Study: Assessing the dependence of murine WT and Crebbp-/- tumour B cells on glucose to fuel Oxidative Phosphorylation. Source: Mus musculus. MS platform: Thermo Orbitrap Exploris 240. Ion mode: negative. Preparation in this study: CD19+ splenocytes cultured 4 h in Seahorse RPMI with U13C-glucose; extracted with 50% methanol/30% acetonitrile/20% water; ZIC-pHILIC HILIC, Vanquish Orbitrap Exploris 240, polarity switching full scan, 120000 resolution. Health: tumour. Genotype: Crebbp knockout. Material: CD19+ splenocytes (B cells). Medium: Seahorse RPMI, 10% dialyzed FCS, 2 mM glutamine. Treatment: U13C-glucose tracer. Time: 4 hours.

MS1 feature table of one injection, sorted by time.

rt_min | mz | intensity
2.52 | 162.031 | 5.6e4
2.52 | 283.192 | 4.8e4
2.52 | 225.044 | 4.4e4
2.52 | 293.151 | 4.0e4
2.52 | 196.062 | 3.8e4
2.54 | 143.071 | 5.5e5
2.54 | 135.045 | 5.1e5
2.54 | 213.077 | 5.0e5
2.54 | 113.061 | 4.3e5
2.54 | 260.129 | 4.1e5
2.54 | 224.093 | 4.1e5
2.54 | 199.098 | 3.8e5
2.54 | 599.320 | 3.7e5
2.54 | 199.061 | 3.5e5
2.54 | 173.046 | 3.5e5
2.54 | 173.118 | 3.5e5
2.54 | 99.045 | 3.2e5
2.54 | 217.108 | 3.2e5
2.54 | 241.144 | 3.0e5
2.54 | 181.062 | 3.0e5
2.54 | 205.051 | 2.8e5
2.54 | 129.056 | 2.8e5
2.54 | 185.046 | 2.6e5
2.54 | 201.077 | 2.6e5
2.54 | 155.035 | 2.3e5
2.54 | 187.061 | 2.2e5
2.54 | 187.097 | 2.2e5
2.54 | 438.299 | 2.2e5
2.54 | 243.087 | 2.1e5
2.54 | 231.087 | 2.0e5
2.54 | 215.092 | 2.0e5
2.54 | 177.056 | 1.9e5
2.54 | 169.087 | 1.9e5
2.54 | 211.061 | 1.9e5
2.54 | 94.030 | 1.8e5
2.54 | 195.066 | 1.8e5
2.54 | 223.109 | 1.7e5
2.54 | 258.114 | 1.7e5
2.54 | 181.071 | 1.6e5
2.54 | 317.124 | 1.6e5
2.54 | 181.087 | 1.5e5
2.54 | 241.108 | 1.4e5
2.54 | 165.056 | 1.4e5
2.54 | 197.082 | 1.3e5
2.54 | 173.082 | 1.3e5
2.54 | 213.113 | 1.3e5
2.54 | 270.098 | 1.3e5
2.54 | 201.113 | 1.2e5
2.54 | 134.047 | 1.2e5
2.54 | 229.072 | 1.2e5
2.54 | 227.129 | 1.2e5
2.54 | 385.151 | 1.1e5
2.54 | 133.066 | 1.1e5
2.54 | 125.061 | 1.0e5
2.54 | 168.067 | 1.0e5
2.54 | 240.088 | 9.9e4
2.54 | 215.129 | 9.7e4
2.54 | 210.077 | 9.5e4
2.54 | 160.015 | 9.4e4
2.54 | 168.030 | 9.0e4
2.54 | 163.015 | 9.0e4
2.54 | 473.283 | 9.0e4
2.54 | 145.051 | 8.8e4
2.54 | 312.145 | 8.7e4
2.54 | 198.077 | 8.2e4
2.54 | 127.040 | 8.2e4
2.54 | 197.118 | 8.1e4
2.54 | 226.928 | 8.1e4
2.54 | 126.056 | 7.8e4
2.54 | 141.021 | 7.4e4
2.54 | 298.130 | 7.1e4
2.54 | 180.078 | 6.8e4
2.54 | 181.051 | 6.6e4
2.54 | 243.160 | 5.9e4
2.54 | 229.108 | 5.8e4
2.54 | 228.205 | 5.4e4
2.54 | 141.067 | 4.6e4
2.54 | 138.056 | 4.5e4
2.55 | 121.041 | 3.9e5
2.55 | 468.239 | 3.8e5
2.55 | 143.035 | 3.4e5
2.55 | 177.023 | 3.2e5
2.55 | 483.257 | 2.3e5
2.55 | 605.258 | 2.3e5
2.55 | 504.191 | 6.8e4
2.55 | 267.065 | 6.0e4
2.55 | 169.051 | 5.5e4
2.55 | 196.098 | 5.0e4
2.55 | 212.093 | 4.7e4
2.55 | 118.993 | 3.6e4
2.57 | 137.036 | 1.3e5
2.57 | 156.067 | 1.1e5
2.57 | 298.046 | 4.6e4
2.58 | 372.126 | 2.3e5
2.58 | 357.047 | 1.1e5
2.58 | 254.698 | 7.0e4
2.58 | 166.049 | 4.7e4
2.58 | 394.108 | 3.2e4
2.60 | 363.146 | 1.5e5
2.60 | 627.239 | 5.0e4
2.60 | 501.665 | 3.7e4
2.62 | 454.317 | 4.0e4
2.66 | 168.999 | 6.1e4
2.68 | 566.186 | 3.0e4
2.69 | 106.041 | 1.5e5
2.71 | 76.988 | 3.6e4
2.71 | 344.978 | 3.3e4
2.74 | 185.093 | 3.1e4
2.76 | 426.286 | 1.2e5
2.76 | 443.150 | 3.9e4
2.77 | 99.028 | 3.3e4
2.77 | 268.071 | 3.1e4
2.79 | 299.259 | 3.2e4
2.79 | 107.050 | 3.0e4
2.82 | 207.066 | 4.9e4
2.82 | 208.043 | 3.6e4
2.82 | 427.289 | 3.1e4
2.88 | 90.019 | 4.9e5
2.88 | 166.050 | 7.5e4
2.88 | 349.161 | 4.8e4
2.88 | 843.344 | 4.1e4
2.90 | 222.021 | 3.3e4
2.90 | 88.012 | 3.3e4
2.90 | 89.015 | 3.1e4
2.91 | 106.041 | 1.5e5
2.91 | 165.058 | 1.0e5
2.91 | 312.011 | 8.4e4
2.96 | 134.061 | 6.9e4
2.96 | 527.133 | 5.9e4
2.96 | 654.239 | 5.1e4
2.96 | 356.101 | 4.2e4
2.99 | 218.103 | 4.4e5
2.99 | 159.066 | 2.4e5
2.99 | 389.139 | 3.4e4
2.99 | 429.191 | 3.1e4
3.02 | 357.094 | 4.4e4
3.03 | 79.957 | 9.2e4
3.03 | 110.976 | 6.9e4
3.03 | 213.108 | 3.8e4
3.05 | 106.041 | 2.8e5
3.05 | 123.056 | 3.1e4
3.05 | 111.056 | 3.0e4
3.07 | 395.090 | 6.3e4
3.08 | 610.212 | 4.1e4
3.08 | 422.172 | 3.6e4
3.11 | 282.995 | 5.1e4
3.17 | 166.050 | 7.3e4
3.17 | 246.057 | 3.1e4
3.21 | 377.106 | 5.6e4
3.21 | 188.000 | 3.4e4
3.24 | 165.021 | 9.3e4
3.24 | 266.011 | 3.0e4
3.25 | 251.032 | 3.0e4
3.27 | 166.050 | 7.3e4
3.28 | 106.041 | 2.6e5
3.28 | 633.260 | 5.5e4
3.30 | 166.060 | 5.7e4
3.31 | 165.021 | 1.0e5
3.31 | 738.221 | 3.5e4
3.35 | 421.227 | 3.1e4
3.36 | 158.046 | 3.0e4
3.38 | 220.936 | 5.5e4
3.38 | 221.155 | 3.2e4
3.39 | 181.051 | 4.0e5
3.39 | 196.028 | 5.3e4
3.44 | 165.058 | 1.2e5
3.46 | 160.062 | 4.7e4
3.46 | 302.074 | 3.7e4
3.49 | 79.957 | 1.1e5
3.49 | 681.097 | 3.4e4
3.50 | 332.065 | 4.2e4
3.52 | 106.041 | 2.0e5
3.52 | 166.057 | 1.4e5
3.52 | 232.925 | 6.4e4
3.52 | 166.060 | 6.0e4
3.53 | 116.035 | 5.3e4
3.53 | 411.090 | 3.8e4
3.58 | 165.058 | 1.1e5
3.60 | 166.050 | 7.5e4
3.60 | 199.038 | 6.8e4
3.60 | 301.023 | 4.1e4
3.61 | 343.063 | 1.2e5
3.63 | 166.050 | 7.6e4
3.63 | 105.046 | 3.2e4
3.64 | 147.045 | 4.9e4
3.66 | 432.024 | 3.2e4
3.67 | 164.072 | 5.5e5
3.67 | 156.964 | 6.6e4
3.67 | 375.159 | 4.4e4
3.69 | 338.037 | 6.2e4
3.69 | 209.091 | 3.7e4
3.69 | 328.983 | 3.6e4
3.69 | 177.056 | 3.5e4
3.72 | 471.009 | 3.1e4
3.74 | 339.254 | 3.1e4
3.75 | 165.058 | 9.8e4
3.81 | 313.931 | 6.8e4
3.83 | 165.058 | 1.1e5
3.83 | 484.164 | 5.3e4
3.84 | 273.076 | 3.4e5
3.84 | 146.966 | 8.9e4
3.84 | 291.025 | 3.2e4
3.86 | 106.041 | 2.4e5
3.86 | 166.057 | 1.7e5
3.86 | 235.954 | 1.7e5
3.86 | 251.032 | 1.2e5
3.86 | 322.069 | 6.2e4
3.86 | 107.036 | 3.7e4
3.88 | 444.199 | 2.2e5
3.88 | 76.988 | 3.8e4
3.88 | 462.120 | 3.4e4
3.92 | 123.056 | 3.9e4
3.94 | 79.957 | 8.4e4
3.95 | 244.985 | 3.2e4
3.98 | 360.071 | 3.5e4
4.00 | 166.057 | 1.6e5
4.00 | 166.060 | 5.7e4
4.01 | 365.088 | 4.0e4
4.01 | 301.072 | 3.4e4
4.01 | 339.254 | 3.0e4
4.05 | 152.002 | 1.1e5
4.05 | 141.021 | 3.6e4
4.06 | 166.050 | 7.4e4
4.08 | 239.096 | 4.1e4
4.11 | 870.355 | 3.7e4
4.12 | 659.267 | 1.2e5
4.12 | 475.190 | 1.1e5
4.12 | 489.034 | 6.6e4
4.12 | 470.161 | 4.9e4
4.12 | 238.091 | 4.3e4
4.12 | 388.116 | 3.4e4
4.12 | 419.042 | 3.0e4
4.14 | 259.073 | 3.0e5
4.14 | 426.135 | 1.3e5
4.14 | 165.058 | 1.1e5
4.14 | 497.172 | 8.7e4
4.14 | 417.155 | 5.3e4
4.14 | 437.053 | 3.8e4
4.15 | 272.883 | 7.5e4
4.15 | 681.249 | 5.9e4
4.15 | 619.302 | 4.6e4
4.15 | 299.066 | 4.5e4
4.15 | 238.088 | 3.9e4
4.17 | 237.085 | 4.9e4
4.17 | 283.192 | 3.3e4
4.19 | 165.058 | 9.9e4
4.22 | 123.056 | 3.3e4
4.23 | 106.041 | 2.4e5
4.25 | 79.958 | 9.2e4
4.26 | 165.058 | 1.0e5
4.28 | 131.091 | 3.9e4
4.29 | 339.123 | 2.3e5
4.29 | 122.033 | 3.1e4
4.31 | 150.017 | 3.8e4
4.33 | 302.001 | 4.2e5
4.33 | 166.057 | 1.2e5
4.33 | 317.079 | 1.1e5
4.33 | 155.010 | 1.0e5
4.33 | 550.211 | 6.2e4
4.33 | 76.988 | 6.0e4
4.33 | 308.099 | 5.7e4
4.33 | 379.978 | 3.5e4
4.33 | 222.041 | 3.2e4
4.33 | 304.053 | 3.2e4
4.34 | 220.093 | 8.7e4
4.34 | 340.126 | 3.8e4
4.42 | 183.082 | 1.3e5
4.48 | 264.109 | 3.0e4
4.50 | 270.102 | 2.7e5
4.50 | 165.058 | 1.2e5
4.50 | 624.284 | 9.0e4
4.50 | 158.119 | 3.0e4
4.51 | 248.057 | 5.8e4
4.53 | 202.108 | 4.9e4
4.53 | 348.091 | 4.0e4
4.53 | 453.152 | 3.8e4
4.54 | 121.041 | 3.3e4
4.56 | 106.041 | 1.4e5
4.56 | 76.988 | 7.6e4
4.56 | 349.161 | 3.4e4
4.61 | 144.030 | 3.0e4
4.62 | 267.233 | 3.0e4
4.65 | 96.977 | 1.1e5
4.67 | 178.072 | 1.3e5
4.67 | 538.247 | 7.3e4
4.68 | 176.010 | 1.0e5
4.68 | 283.133 | 4.8e4
4.70 | 389.098 | 3.1e4
4.71 | 116.072 | 1.5e5
4.71 | 301.090 | 1.0e5
4.73 | 238.095 | 1.5e5
4.73 | 145.053 | 7.2e4
4.73 | 146.046 | 5.1e4
4.73 | 257.925 | 4.4e4
4.73 | 233.078 | 3.8e4
4.74 | 73.030 | 5.6e5
4.74 | 124.991 | 1.3e5
4.74 | 187.072 | 6.5e4
4.74 | 298.080 | 4.8e4
4.74 | 235.085 | 4.8e4
4.76 | 166.056 | 1.6e5
4.76 | 141.067 | 3.1e4
4.78 | 304.053 | 3.9e4
4.78 | 284.024 | 3.5e4
4.78 | 221.155 | 3.1e4
4.79 | 91.030 | 3.0e4
4.81 | 179.035 | 3.5e4
4.81 | 280.903 | 3.0e4
4.82 | 469.012 | 4.1e4
4.85 | 189.040 | 2.4e5
4.87 | 470.009 | 1.4e5
4.87 | 410.042 | 9.9e4
4.87 | 209.024 | 4.1e4
4.89 | 203.155 | 3.3e4
4.89 | 169.053 | 3.2e4
4.90 | 165.058 | 1.2e5
4.96 | 148.044 | 2.4e5
4.96 | 359.131 | 5.1e4
4.96 | 471.009 | 3.6e4
4.98 | 322.009 | 1.6e5
4.99 | 115.007 | 3.0e4
5.01 | 412.074 | 4.1e4
5.03 | 106.041 | 1.2e5
5.03 | 491.991 | 6.7e4
5.03 | 411.090 | 6.6e4
5.04 | 91.030 | 3.3e4
5.04 | 344.978 | 3.0e4
5.07 | 166.050 | 7.3e4
5.07 | 420.170 | 4.1e4
5.09 | 226.007 | 3.0e4
5.10 | 312.972 | 5.3e4
5.10 | 195.997 | 3.9e4
5.13 | 392.031 | 7.5e4
5.13 | 603.119 | 6.0e4
5.13 | 277.931 | 3.1e4
5.15 | 436.165 | 3.1e4
5.16 | 165.058 | 1.2e5
5.16 | 358.880 | 3.2e4
5.18 | 372.971 | 5.6e4
5.20 | 344.978 | 3.1e4
5.21 | 203.082 | 5.0e5
5.21 | 377.048 | 3.8e4
5.23 | 414.170 | 1.8e5
5.23 | 165.058 | 1.1e5
5.23 | 166.050 | 8.2e4
5.23 | 625.258 | 4.6e4
5.24 | 225.065 | 5.4e4
5.24 | 392.126 | 4.4e4
5.24 | 432.024 | 3.0e4
5.26 | 79.957 | 1.1e5
5.26 | 183.082 | 1.1e5
5.26 | 184.109 | 5.8e4
5.27 | 272.883 | 1.3e5
5.27 | 195.906 | 1.2e5
5.30 | 165.058 | 1.0e5
5.30 | 503.207 | 5.7e4
5.32 | 350.095 | 5.5e4
5.34 | 166.059 | 7.4e4
5.34 | 208.043 | 3.3e4
5.34 | 337.898 | 3.0e4
5.35 | 298.914 | 6.8e4
5.37 | 505.151 | 6.0e4
5.38 | 166.057 | 1.7e5
5.38 | 166.060 | 5.9e4
5.41 | 632.256 | 2.0e5
5.41 | 591.274 | 3.0e4
5.45 | 166.050 | 8.6e4
5.45 | 409.046 | 3.7e4
5.46 | 167.054 | 8.0e4
5.46 | 92.022 | 3.2e4
5.48 | 422.172 | 4.0e4
5.48 | 209.091 | 3.8e4
5.49 | 681.097 | 4.6e4
5.51 | 162.031 | 3.0e4
5.52 | 206.047 | 5.6e5
5.54 | 173.057 | 1.3e5
5.54 | 253.086 | 4.4e4
5.54 | 243.062 | 4.0e4
5.54 | 185.093 | 3.1e4
5.55 | 165.058 | 1.1e5
5.55 | 270.098 | 3.3e4
5.57 | 155.046 | 3.2e4
5.57 | 499.146 | 3.1e4
5.59 | 155.035 | 3.0e4
5.60 | 380.186 | 8.6e4
5.62 | 268.071 | 5.0e4
5.63 | 139.007 | 3.6e5
5.63 | 125.036 | 4.6e4
5.63 | 236.005 | 4.1e4
5.65 | 356.101 | 4.2e4
5.66 | 79.957 | 9.5e4
5.68 | 379.138 | 9.3e4
5.68 | 137.987 | 3.6e4
5.70 | 170.102 | 9.4e4
5.70 | 233.078 | 3.6e4
5.70 | 274.071 | 3.3e4
5.71 | 238.095 | 4.7e5
5.71 | 355.098 | 3.5e5
5.71 | 301.090 | 2.9e5
5.71 | 145.053 | 1.8e5
